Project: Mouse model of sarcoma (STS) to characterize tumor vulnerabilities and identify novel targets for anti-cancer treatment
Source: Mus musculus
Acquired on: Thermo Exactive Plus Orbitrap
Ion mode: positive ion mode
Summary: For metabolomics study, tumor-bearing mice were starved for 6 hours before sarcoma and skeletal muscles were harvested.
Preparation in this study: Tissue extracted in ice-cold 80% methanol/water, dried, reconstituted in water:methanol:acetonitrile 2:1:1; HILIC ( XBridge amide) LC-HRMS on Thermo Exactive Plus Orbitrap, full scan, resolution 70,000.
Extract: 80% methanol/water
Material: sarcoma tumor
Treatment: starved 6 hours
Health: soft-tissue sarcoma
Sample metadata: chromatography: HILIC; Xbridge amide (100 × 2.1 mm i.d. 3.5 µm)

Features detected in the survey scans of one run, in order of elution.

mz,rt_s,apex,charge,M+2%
713.125,446,5.7e4,-,-
155.974,446,5.6e4,-,-
116.058,446,5.6e4,-,-
178.036,446,3.1e4,-,-
157.975,446,2.8e4,-,-
453.069,446,2.3e4,-,-
267.138,447,3.5e5,-,-
242.114,447,3.0e5,-,-
267.110,447,2.9e5,-,-
118.123,447,2.8e5,-,-
142.086,447,2.3e5,-,-
219.018,447,1.4e5,-,-
146.165,447,1.2e5,-,-
610.093,447,1.0e5,-,-
327.123,447,1.0e5,-,-
283.140,447,9.9e4,-,-
524.096,447,8.5e4,-,-
113.107,447,7.9e4,-,-
346.234,447,6.7e4,-,-
170.097,447,6.6e4,-,-
112.979,447,6.0e4,-,-
104.107,447,5.5e4,-,-
246.170,447,5.4e4,-,-
178.123,447,4.2e4,-,-
263.061,448,5.3e5,1,19
180.087,448,3.3e5,-,-
144.139,448,3.0e5,-,-
158.997,448,2.0e5,-,-
140.068,448,1.5e5,-,-
221.042,448,1.2e5,-,-
124.087,448,1.0e5,-,-
399.081,448,9.5e4,-,-
254.081,448,8.7e4,-,-
459.102,448,8.0e4,-,-
184.046,448,7.8e4,-,-
200.024,448,5.5e4,-,-
163.060,448,4.4e4,-,-
143.019,450,2.6e5,-,-
290.077,450,2.5e5,-,-
262.552,450,2.0e5,-,-
